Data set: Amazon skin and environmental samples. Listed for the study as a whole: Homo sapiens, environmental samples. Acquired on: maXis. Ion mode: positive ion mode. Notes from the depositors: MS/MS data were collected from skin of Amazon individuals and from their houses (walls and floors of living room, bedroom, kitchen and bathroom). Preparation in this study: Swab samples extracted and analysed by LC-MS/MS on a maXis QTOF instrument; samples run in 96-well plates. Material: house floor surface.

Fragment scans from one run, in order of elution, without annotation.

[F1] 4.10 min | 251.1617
251.1611 ... 1000
233.1520 ... 133
145.1016 ... 109
125.1024 ... 92
175.1067 ... 92
180.0776 ... 76
215.1444 ... 76
218.1154 ... 76
179.0652 ... 72
181.0902 ... 72
169.1269 ... 71
229.1476 ... 70
150.0599 ... 69
173.1084 ... 68
99.0646 ... 66
217.0538 ... 66
143.0850 ... 65
175.0469 ... 65

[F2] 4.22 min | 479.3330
251.1623 ... 1000
252.1659 ... 133
477.2545 ... 90
459.2697 ... 73
267.1566 ... 72
291.1506 ... 72
265.1375 ... 69
233.1498 ... 66
461.2191 ... 63
249.1486 ... 57
461.2611 ... 55
254.0941 ... 53
477.3181 ... 53
133.0671 ... 50
177.0899 ... 50
421.2268 ... 49
321.2008 ... 49
463.2652 ... 47

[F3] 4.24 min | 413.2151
413.2141 ... 1000
153.0895 ... 408
379.2507 ... 362
411.2344 ... 325
375.2523 ... 284
161.0957 ... 281
393.2259 ... 261
312.2140 ... 259
183.0963 ... 257
127.1116 ... 253
209.1514 ... 230
396.2492 ... 230
393.2599 ... 217
127.0733 ... 205
155.1047 ... 203
209.1150 ... 201
143.1044 ... 192
363.2579 ... 192

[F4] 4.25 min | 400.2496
302.2851 ... 1000
210.2199 ... 275
303.2876 ... 199
363.2456 ... 187
400.2500 ... 187
209.1139 ... 168
383.2394 ... 148
99.0437 ... 141
111.0830 ... 119
147.1159 ... 116
123.0823 ... 113
143.1050 ... 110
211.1383 ... 109
259.1450 ... 103
340.2268 ... 99
364.2200 ... 95
365.2075 ... 84
91.0588 ... 82

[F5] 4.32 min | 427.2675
117.0907 ... 1000
425.2162 ... 941
425.2484 ... 900
113.0958 ... 786
123.0784 ... 736
425.3091 ... 672
113.0632 ... 614
167.1112 ... 595
97.0644 ... 532
99.0815 ... 518
411.1983 ... 514
99.0409 ... 505
181.0802 ... 500
395.2470 ... 500
149.0928 ... 491
125.0933 ... 486
175.1392 ... 482
125.0611 ... 477

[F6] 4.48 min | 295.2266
277.2150 ... 1000
295.2232 ... 859
189.1106 ... 745
279.1994 ... 694
93.0702 ... 664
277.1776 ... 651
125.1011 ... 583
173.1320 ... 532
163.1117 ... 511
259.1640 ... 464
125.0544 ... 443
99.0784 ... 438
81.0736 ... 434
278.2183 ... 408
261.1887 ... 404
279.1537 ... 404
161.1345 ... 392
241.1616 ... 383

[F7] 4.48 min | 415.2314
415.2374 ... 1000
107.0850 ... 733
397.2219 ... 726
167.1033 ... 660
209.1134 ... 649
125.0961 ... 637
227.1261 ... 598
395.2409 ... 548
175.1103 ... 541
399.2280 ... 490
127.0749 ... 444
95.0476 ... 436
165.0570 ... 428
131.0846 ... 425
207.1008 ... 402
181.1231 ... 398
235.1322 ... 386
183.1372 ... 382

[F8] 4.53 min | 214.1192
214.1190 ... 1000
195.1355 ... 399
109.1031 ... 312
151.0748 ... 303
155.1035 ... 281
121.0999 ... 266
203.1031 ... 227
134.1010 ... 215
87.0831 ... 210
153.0895 ... 210
135.0780 ... 198
95.0535 ... 195
135.1151 ... 181
131.0892 ... 173
98.0659 ... 164
154.0658 ... 161
125.0945 ... 150
137.0944 ... 150

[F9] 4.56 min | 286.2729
286.2737 ... 1000
186.2201 ... 117
249.1837 ... 71
93.0675 ... 66
163.1512 ... 58
251.1984 ... 57
193.1140 ... 57
268.1945 ... 55
221.0969 ... 53
231.0822 ... 53
133.1013 ... 50
127.1156 ... 49
175.1153 ... 48
143.0983 ... 48
269.1593 ... 46
268.1621 ... 46
275.0511 ... 46
155.1089 ... 45

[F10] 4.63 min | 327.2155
327.2134 ... 1000
155.1050 ... 459
226.2161 ... 443
309.2035 ... 408
293.2083 ... 392
311.2181 ... 336
97.0636 ... 300
291.1965 ... 294
125.0937 ... 286
131.0838 ... 268
275.2010 ... 266
152.0808 ... 243
93.0695 ... 241
135.0790 ... 235
151.1115 ... 235
165.1273 ... 223
179.1124 ... 221
249.1501 ... 205

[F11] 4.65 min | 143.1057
143.1067 ... 1000
125.0924 ... 161
91.0493 ... 84
100.0306 ... 82
125.0233 ... 78
117.0948 ... 69
83.0837 ... 64
97.1016 ... 60
115.0749 ... 60
83.0475 ... 56

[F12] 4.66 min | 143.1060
143.1051 ... 1000
125.0962 ... 134
97.1007 ... 80
83.0837 ... 69
107.0852 ... 68
128.0603 ... 63
125.9832 ... 54
85.0632 ... 47
116.0794 ... 46

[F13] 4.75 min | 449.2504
449.2517 ... 1000
447.2341 ... 847
429.2469 ... 382
433.2614 ... 252
227.1268 ... 219
259.1520 ... 180
233.1186 ... 175
241.1376 ... 174
411.2379 ... 172
193.1188 ... 171
109.0675 ... 168
351.2125 ... 166
137.0952 ... 158
183.1032 ... 156
107.0886 ... 151
363.2045 ... 150
237.1448 ... 148
260.1541 ... 146

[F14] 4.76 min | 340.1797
340.1795 ... 1000
276.2069 ... 103
153.0890 ... 81
154.9670 ... 76
278.2039 ... 66
186.2169 ... 62
79.0528 ... 56
304.2000 ... 54
155.1044 ... 52
303.1901 ... 52
125.1015 ... 52
205.1561 ... 50
209.1514 ... 48
338.2269 ... 46
156.9636 ... 43
181.1235 ... 42
135.0804 ... 41
200.0224 ... 41

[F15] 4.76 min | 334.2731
334.2732 ... 1000
332.1809 ... 247
91.0536 ... 180
167.0700 ... 174
242.2135 ... 158
175.1120 ... 156
137.0952 ... 152
113.0577 ... 147
135.1159 ... 147
191.1812 ... 144
133.1005 ... 138
238.0474 ... 130
263.0868 ... 130
205.1169 ... 128
224.1285 ... 118
315.1873 ... 116
157.0537 ... 109
315.2348 ... 109

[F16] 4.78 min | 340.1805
340.1800 ... 1000
186.2203 ... 77
323.1815 ... 75
323.2225 ... 64
154.9653 ... 56
127.1105 ... 53
225.1506 ... 50
159.1202 ... 49
200.0235 ... 48
276.2085 ... 41
324.2201 ... 40
139.0731 ... 39
155.1051 ... 39
85.0634 ... 37
202.0258 ... 37
181.1217 ... 36
321.2055 ... 36
113.0641 ... 34

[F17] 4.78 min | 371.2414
371.2380 ... 1000
199.1334 ... 534
229.1408 ... 473
353.2756 ... 289
109.0991 ... 277
353.2321 ... 271
133.0991 ... 268
125.0908 ... 263
173.1137 ... 256
209.1496 ... 238
307.1940 ... 238
335.2257 ... 238
353.1923 ... 238
221.1147 ... 224
93.0718 ... 219
223.1682 ... 217
213.0596 ... 210
193.1192 ... 198

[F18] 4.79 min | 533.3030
533.3036 ... 1000
531.2641 ... 241
531.2922 ... 205
227.1287 ... 186
277.1416 ... 130
245.1399 ... 129
497.2721 ... 115
125.0957 ... 113
335.1844 ... 113
393.2276 ... 113
517.3041 ... 109
171.1028 ... 103
355.2123 ... 103
267.1570 ... 101
435.2296 ... 97
133.0637 ... 95
333.2042 ... 95
305.1712 ... 93

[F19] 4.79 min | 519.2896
519.2947 ... 1000
517.2850 ... 282
387.2367 ... 254
461.2810 ... 194
227.1290 ... 192
502.2802 ... 174
333.1729 ... 164
119.0831 ... 159
335.1850 ... 159
131.0815 ... 157
501.3211 ... 157
115.0429 ... 146
99.0772 ... 134
249.1438 ... 129
267.1512 ... 128
441.2107 ... 126
147.0769 ... 125
359.1700 ... 125

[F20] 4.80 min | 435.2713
435.2715 ... 1000
433.2517 ... 163
227.1277 ... 82
433.2199 ... 73
415.2278 ... 64
417.2538 ... 57
167.0675 ... 35
149.0959 ... 34
273.1818 ... 34
189.1113 ... 32
181.0816 ... 30
317.2118 ... 29
389.2321 ... 29
91.0570 ... 28
319.1445 ... 28
400.2323 ... 27
174.0883 ... 26
229.1427 ... 26

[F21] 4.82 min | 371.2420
371.2379 ... 1000
353.2319 ... 461
93.0695 ... 417
99.0449 ... 370
229.1359 ... 359
125.0952 ... 356
167.0803 ... 332
190.1254 ... 312
199.1316 ... 303
137.0933 ... 292
302.1202 ... 277
289.1788 ... 265
369.2776 ... 265
355.2085 ... 262
293.1751 ... 248
351.2576 ... 245
241.1199 ... 239
249.1486 ... 239

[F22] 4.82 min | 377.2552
238.2166 ... 1000
274.1927 ... 518
377.2532 ... 278
282.3150 ... 242
239.2192 ... 217
99.0429 ... 176
375.2168 ... 172
276.1935 ... 159
375.2527 ... 155
193.1307 ... 140
177.1127 ... 115
85.0305 ... 111
275.1206 ... 109
287.0645 ... 102
193.1501 ... 100
359.1825 ... 100
243.1498 ... 98
213.1613 ... 96

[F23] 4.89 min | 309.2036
309.2032 ... 1000
135.0807 ... 465
125.0943 ... 457
249.1443 ... 454
151.0961 ... 385
183.1723 ... 327
273.1844 ... 324
93.0675 ... 307
211.1689 ... 299
293.2082 ... 296
177.1338 ... 294
193.1184 ... 294
307.1845 ... 274
289.2271 ... 271
291.2028 ... 263
293.1785 ... 258
107.0865 ... 252
173.1286 ... 244

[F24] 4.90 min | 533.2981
533.3047 ... 1000
227.1283 ... 882
515.2830 ... 552
531.2897 ... 448
369.2245 ... 420
516.2915 ... 396
345.1916 ... 371
355.2122 ... 359
157.0879 ... 322
245.1367 ... 315
327.1797 ... 288
373.1834 ... 278
517.3054 ... 278
202.1059 ... 269
415.2424 ... 258
125.0926 ... 243
387.2361 ... 243
171.1000 ... 239

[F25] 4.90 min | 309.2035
309.2036 ... 1000
193.1182 ... 389
155.1040 ... 376
293.2120 ... 363
159.1134 ... 299
289.2187 ... 297
97.0634 ... 294
291.1611 ... 292
123.0801 ... 258
192.1510 ... 253
161.1285 ... 251
133.0999 ... 248
275.1960 ... 245
149.0922 ... 235
249.1239 ... 220
292.1966 ... 217
141.1723 ... 212
109.0646 ... 205

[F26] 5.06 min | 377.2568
274.1928 ... 1000
238.2165 ... 426
377.2567 ... 291
276.1898 ... 261
275.1955 ... 215
240.2312 ... 86
209.1206 ... 55
277.1942 ... 36
282.3151 ... 30
239.2197 ... 29
233.1223 ... 28
181.1581 ... 26
95.0855 ... 25
210.1891 ... 25
163.1465 ... 23
131.0906 ... 23
359.2104 ... 22
135.0790 ... 20

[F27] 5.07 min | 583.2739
581.2929 ... 1000
580.3488 ... 686
581.3560 ... 559
213.1126 ... 478
227.1297 ... 471
395.1679 ... 459
143.0851 ... 405
189.1071 ... 405
111.0432 ... 344
95.0477 ... 341
143.1041 ... 332
395.1994 ... 329
565.3749 ... 326
163.1081 ... 320
221.1532 ... 314
437.2104 ... 314
209.0766 ... 302
187.0985 ... 299

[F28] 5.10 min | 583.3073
583.3063 ... 1000
581.2936 ... 308
395.2025 ... 253
581.3548 ... 204
580.3505 ... 130
567.3229 ... 115
213.1094 ... 113
227.1256 ... 112
397.2275 ... 109
415.2318 ... 108
123.0835 ... 99
423.1953 ... 90
409.2206 ... 89
563.2534 ... 85
297.2006 ... 83
171.1021 ... 78
127.1104 ... 77
396.2099 ... 76

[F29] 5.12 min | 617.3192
227.1264 ... 1000
411.1985 ... 767
581.2983 ... 719
171.1017 ... 644
167.0701 ... 567
213.1111 ... 502
415.2315 ... 492
139.0755 ... 449
615.3381 ... 427
228.1305 ... 417
614.3725 ... 387
397.2236 ... 385
431.2259 ... 379
615.4309 ... 302
597.3270 ... 291
125.0913 ... 285
241.1065 ... 279
583.2969 ... 271

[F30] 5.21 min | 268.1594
268.1586 ... 1000
251.1976 ... 269
92.0253 ... 210
233.1914 ... 97
94.0194 ... 89
127.1080 ... 81
251.1658 ... 66
99.0805 ... 63
252.1973 ... 55
231.1475 ... 51
207.0979 ... 49
86.1045 ... 48
117.0734 ... 47
249.1479 ... 46
93.0311 ... 45
234.2013 ... 45
249.1932 ... 44
233.1524 ... 42

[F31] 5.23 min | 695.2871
695.2906 ... 1000
635.2644 ... 185
636.2715 ... 156
213.1127 ... 153
575.2483 ... 124
184.0735 ... 120
395.1814 ... 101
693.3859 ... 91
475.1910 ... 88
167.1018 ... 83
201.1279 ... 81
351.2024 ... 81
576.2499 ... 81
219.1444 ... 78
253.1527 ... 77
271.2726 ... 77
211.1082 ... 75
335.1664 ... 75

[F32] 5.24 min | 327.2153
327.2133 ... 1000
309.2038 ... 546
307.2248 ... 510
98.9835 ... 498
125.0948 ... 334
147.1179 ... 326
291.1967 ... 326
308.2279 ... 316
285.2749 ... 291
309.2702 ... 252
311.2210 ... 240
291.2313 ... 237
279.2348 ... 230
107.0886 ... 224
127.1093 ... 222
155.1461 ... 212
275.2011 ... 212
251.1977 ... 207

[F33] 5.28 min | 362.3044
362.3049 ... 1000
270.2416 ... 169
343.2190 ... 149
125.0961 ... 145
163.1093 ... 145
91.0542 ... 118
342.3021 ... 106
133.1015 ... 101
93.0723 ... 96
284.3008 ... 86
222.0915 ... 83
207.1465 ... 82
121.1000 ... 78
231.1221 ... 78
328.2476 ... 78
360.3138 ... 78
217.1187 ... 76
271.2476 ... 76

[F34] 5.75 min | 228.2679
228.2680 ... 1000
127.1096 ... 76
151.1457 ... 72
151.1079 ... 67
123.0781 ... 61
128.1122 ... 56
109.0966 ... 50
147.1131 ... 50
173.1347 ... 44
153.0886 ... 41
209.1522 ... 40
133.1006 ... 40
99.0805 ... 38
192.1463 ... 37
108.0867 ... 34
193.1617 ... 33
127.0746 ... 32
99.0429 ... 32

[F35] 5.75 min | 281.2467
281.2450 ... 1000
189.1617 ... 744
93.0705 ... 726
149.1291 ... 715
99.0805 ... 625
135.1139 ... 625
245.2230 ... 621
263.2363 ... 495
109.0989 ... 477
133.0989 ... 477
263.2043 ... 473
97.1018 ... 451
147.1146 ... 422
95.0834 ... 415
204.1794 ... 397
264.2414 ... 390
107.0838 ... 383
126.1351 ... 365

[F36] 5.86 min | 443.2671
363.3107 ... 1000
364.3145 ... 230
195.1226 ... 176
133.0849 ... 112
89.0578 ... 107
257.2487 ... 54
338.3022 ... 50
365.3186 ... 42
125.0945 ... 37
177.1132 ... 37
175.1312 ... 35
151.0959 ... 33
107.0701 ... 27
169.1937 ... 27
134.0867 ... 26
211.1372 ... 26
363.3758 ... 25
423.3148 ... 25

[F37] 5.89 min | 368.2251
327.1990 ... 1000
345.2084 ... 969
91.0540 ... 317
199.0396 ... 194
159.0121 ... 147
347.2018 ... 117
169.1579 ... 111
185.0255 ... 108
296.3280 ... 104
346.2130 ... 96
366.2896 ... 93
328.2025 ... 91
199.1687 ... 88
303.1574 ... 87
213.0601 ... 70
171.0126 ... 67
366.2230 ... 66
143.1007 ... 62

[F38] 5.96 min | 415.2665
415.2635 ... 1000
133.0844 ... 106
398.3571 ... 102
398.2911 ... 97
160.0963 ... 93
396.2685 ... 93
413.3312 ... 89
377.3066 ... 79
99.0449 ... 75
239.1068 ... 73
413.3057 ... 72
413.3760 ... 71
312.2070 ... 69
121.1043 ... 69
298.3137 ... 69
413.2713 ... 69
84.0452 ... 67
161.0974 ... 67

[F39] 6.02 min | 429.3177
429.3171 ... 1000
173.1347 ... 75
179.1399 ... 68
399.3656 ... 64
121.0606 ... 63
213.1816 ... 62
127.1127 ... 60
149.1301 ... 57
187.0361 ... 56
393.3250 ... 56
95.0835 ... 55
247.1676 ... 54
133.0601 ... 53
256.2622 ... 53
411.2124 ... 52
151.1164 ... 52
251.1301 ... 51
125.0959 ... 49

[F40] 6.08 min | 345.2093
327.1967 ... 1000
345.2043 ... 922
185.0247 ... 793
307.2557 ... 682
282.2843 ... 648
95.0832 ... 631
211.2021 ... 609
213.0539 ... 581
91.0540 ... 547
171.0055 ... 531
203.1401 ... 508
343.3832 ... 492
186.0384 ... 469
149.0947 ... 436
182.1299 ... 430
329.2156 ... 430
131.0884 ... 419
215.1309 ... 385

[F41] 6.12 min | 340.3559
340.3568 ... 1000
155.1417 ... 324
338.2590 ... 120
156.1469 ... 88
247.1988 ... 52
93.0292 ... 41
91.0536 ... 37
99.0826 ... 36
323.2562 ... 35
277.2200 ... 32
321.1734 ... 32
92.0583 ... 28
295.2327 ... 27
143.1065 ... 27
211.2325 ... 26
100.0904 ... 26
195.0668 ... 24
234.1921 ... 24

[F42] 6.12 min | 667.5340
145.1217 ... 1000
473.3411 ... 235
474.3505 ... 156
163.1158 ... 134
217.1795 ... 125
359.2247 ... 125
119.0825 ... 118
327.1976 ... 104
213.1584 ... 92
463.2866 ... 79
451.2433 ... 72
665.4172 ... 72
308.1594 ... 66
651.3911 ... 64
362.2981 ... 63
647.4513 ... 63
653.3705 ... 63
203.1089 ... 59

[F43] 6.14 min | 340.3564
340.3569 ... 1000
155.1418 ... 394
338.2594 ... 99
91.0539 ... 92
212.2366 ... 56
156.1450 ... 48
99.0802 ... 41
186.2227 ... 36
246.1969 ... 35
248.1944 ... 34
321.2405 ... 30
95.0842 ... 24
306.2533 ... 23
249.1993 ... 22
171.0102 ... 21
153.0969 ... 20
247.2110 ... 20
323.2565 ... 19

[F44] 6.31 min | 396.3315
379.3040 ... 1000
380.3076 ... 240
133.0850 ... 161
239.1477 ... 147
396.3296 ... 141
89.0585 ... 117
229.2179 ... 101
267.2710 ... 90
336.2854 ... 71
335.2786 ... 65
291.2564 ... 62
377.2667 ... 62
296.2933 ... 61
177.1105 ... 54
99.1164 ... 50
141.0733 ... 50
273.2048 ... 48
271.2204 ... 47

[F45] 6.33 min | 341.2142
341.2183 ... 1000
155.1429 ... 271
298.2700 ... 268
171.0126 ... 250
339.2652 ... 238
285.1529 ... 198
91.0536 ... 190
97.1009 ... 173
325.2750 ... 166
199.0432 ... 152
307.2643 ... 146
295.2622 ... 138
305.2437 ... 129
324.2884 ... 129
227.0744 ... 121
323.2594 ... 121
151.0285 ... 120
185.0175 ... 120

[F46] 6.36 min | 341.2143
341.2143 ... 1000
155.1431 ... 342
91.0549 ... 314
163.0795 ... 279
339.2899 ... 270
105.0690 ... 257
213.0549 ... 253
109.1027 ... 229
278.2154 ... 205
81.0737 ... 198
279.2250 ... 198
177.0969 ... 196
325.2704 ... 196
321.2462 ... 194
149.1288 ... 177
323.2581 ... 174
321.2817 ... 172
328.1757 ... 170

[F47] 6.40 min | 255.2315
237.2191 ... 1000
213.1848 ... 834
135.1177 ... 779
219.2103 ... 752
239.2014 ... 683
111.0460 ... 635
237.1857 ... 552
163.1505 ... 517
149.1313 ... 476
141.1230 ... 469
95.0868 ... 448
142.1286 ... 448
121.1176 ... 441
211.1866 ... 441
123.1191 ... 434
151.1459 ... 434
178.1304 ... 434
97.1021 ... 428

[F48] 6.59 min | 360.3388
360.3383 ... 1000
324.3625 ... 480
325.3669 ... 123
186.2211 ... 42
184.2044 ... 38
358.2659 ... 25
185.0793 ... 24
263.2331 ... 23
163.1539 ... 22
358.3669 ... 22
97.0997 ... 20
326.3758 ... 20
172.0580 ... 20
259.1520 ... 18
228.1216 ... 18
186.0815 ... 17
181.1236 ... 16
195.1252 ... 16

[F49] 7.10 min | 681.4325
681.4321 ... 1000
679.4123 ... 172
227.1308 ... 69
493.3334 ... 54
678.4793 ... 54
661.4147 ... 45
401.2312 ... 42
97.0977 ... 36
241.1564 ... 35
603.3948 ... 33
647.4067 ... 33
495.3254 ... 32
517.1459 ... 31
661.4525 ... 31
663.4308 ... 31
417.2293 ... 30
663.4958 ... 30
665.4243 ... 29

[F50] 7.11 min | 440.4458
440.4460 ... 1000
131.0710 ... 86
421.3140 ... 76
438.3360 ... 63
188.1667 ... 60
132.0736 ... 51
422.3562 ... 48
161.1320 ... 45
299.3447 ... 44
189.1168 ... 43
137.1306 ... 43
298.3415 ... 43
438.4294 ... 43
415.2662 ... 38
423.3288 ... 37
155.0842 ... 37
123.0792 ... 35
135.1140 ... 34

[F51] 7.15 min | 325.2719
325.2711 ... 1000
307.2618 ... 674
289.2622 ... 352
121.1073 ... 285
125.0946 ... 285
308.2827 ... 275
95.0843 ... 252
175.1523 ... 245
323.2508 ... 245
100.1163 ... 242
298.3052 ... 242
153.0952 ... 238
186.2283 ... 238
191.1466 ... 238
99.0469 ... 235
309.7216 ... 235
234.2287 ... 232
91.0570 ... 225

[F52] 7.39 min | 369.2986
369.2969 ... 1000
333.2764 ... 809
351.2876 ... 781
367.2822 ... 542
114.0906 ... 518
124.1179 ... 498
121.0983 ... 446
135.1125 ... 422
125.0944 ... 402
305.2823 ... 402
326.2654 ... 395
325.3083 ... 375
92.0651 ... 335
350.3060 ... 327
93.0713 ... 315
334.2824 ... 315
115.0761 ... 307
173.1371 ... 307

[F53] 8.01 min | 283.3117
265.2977 ... 1000
247.2854 ... 634
283.3112 ... 574
139.1357 ... 261
266.3009 ... 259
95.1013 ... 258
153.1536 ... 241
167.1714 ... 223
163.1740 ... 210
199.2024 ... 207
185.1842 ... 193
181.1889 ... 193
111.1354 ... 190
97.0810 ... 184
143.1305 ... 184
135.1410 ... 183
213.2200 ... 171
97.1162 ... 168

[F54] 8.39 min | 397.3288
397.3275 ... 1000
132.1041 ... 56
95.0845 ... 50
379.3362 ... 48
395.3322 ... 46
395.3658 ... 44
171.1236 ... 36
156.1407 ... 34
173.1347 ... 33
215.2212 ... 33
335.3259 ... 33
89.0608 ... 32
367.3060 ... 32
179.1824 ... 31
155.0916 ... 31
135.1217 ... 30
159.1160 ... 29
377.3181 ... 29

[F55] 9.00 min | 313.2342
313.2348 ... 1000
272.1079 ... 40
93.0732 ... 28
85.0670 ... 25
151.1504 ... 25
292.7868 ... 24
293.1951 ... 22
137.1362 ... 20
298.8115 ... 20
200.0910 ... 19
277.2116 ... 19
237.2136 ... 19
311.1947 ... 18
169.1153 ... 18
227.0397 ... 18
289.0939 ... 18
116.9721 ... 17
177.1204 ... 16

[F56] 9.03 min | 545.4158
545.4161 ... 1000
543.3986 ... 85
419.2743 ... 70
542.4015 ... 56
291.1931 ... 47
283.2672 ... 40
255.2010 ... 35
525.3794 ... 35
440.2551 ... 34
531.4600 ... 32
115.0813 ... 28
233.0737 ... 28
280.1889 ... 28
126.0747 ... 28
84.0433 ... 27
113.0598 ... 27
268.1673 ... 27
297.2397 ... 27

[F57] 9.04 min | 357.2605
357.2611 ... 1000
355.2803 ... 91
355.3830 ... 52
107.0700 ... 49
287.8649 ... 39
113.0218 ... 35
121.0648 ... 34
142.0856 ... 33
166.1615 ... 33
295.2926 ... 32
271.3183 ... 31
135.0882 ... 30
315.1576 ... 30
212.2420 ... 28
105.0492 ... 27
112.1189 ... 26
337.1496 ... 25
121.0977 ... 22

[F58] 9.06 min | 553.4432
553.4443 ... 1000
327.2139 ... 411
550.5931 ... 111
551.5912 ... 90
551.6340 ... 73
535.4646 ... 71
328.2190 ... 64
550.5524 ... 60
355.2426 ... 49
551.3674 ... 49
551.4268 ... 48
143.1050 ... 36
135.1216 ... 36
551.8760 ... 36
133.0833 ... 34
391.9271 ... 32
185.1499 ... 31
298.3469 ... 31

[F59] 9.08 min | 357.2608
357.2608 ... 1000
355.2803 ... 134
166.0924 ... 37
125.0589 ... 28
283.8684 ... 28
148.0817 ... 28
338.3459 ... 28
157.0314 ... 27
225.1328 ... 26
241.2544 ... 26
114.0917 ... 26
139.1529 ... 25
341.2765 ... 25
355.3736 ... 25
270.1277 ... 23
292.2567 ... 21
355.1209 ... 21
355.1747 ... 21

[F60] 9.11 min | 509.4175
509.4175 ... 1000
283.1887 ... 236
284.1915 ... 155
239.2379 ... 107
211.2020 ... 67
311.2222 ... 66
211.1324 ... 54
119.0912 ... 50
267.2682 ... 50
270.3114 ... 49
506.3980 ... 49
312.2283 ... 45
339.2450 ... 45
298.3585 ... 43
457.1506 ... 41
489.3674 ... 39
492.4243 ... 39
204.1757 ... 38
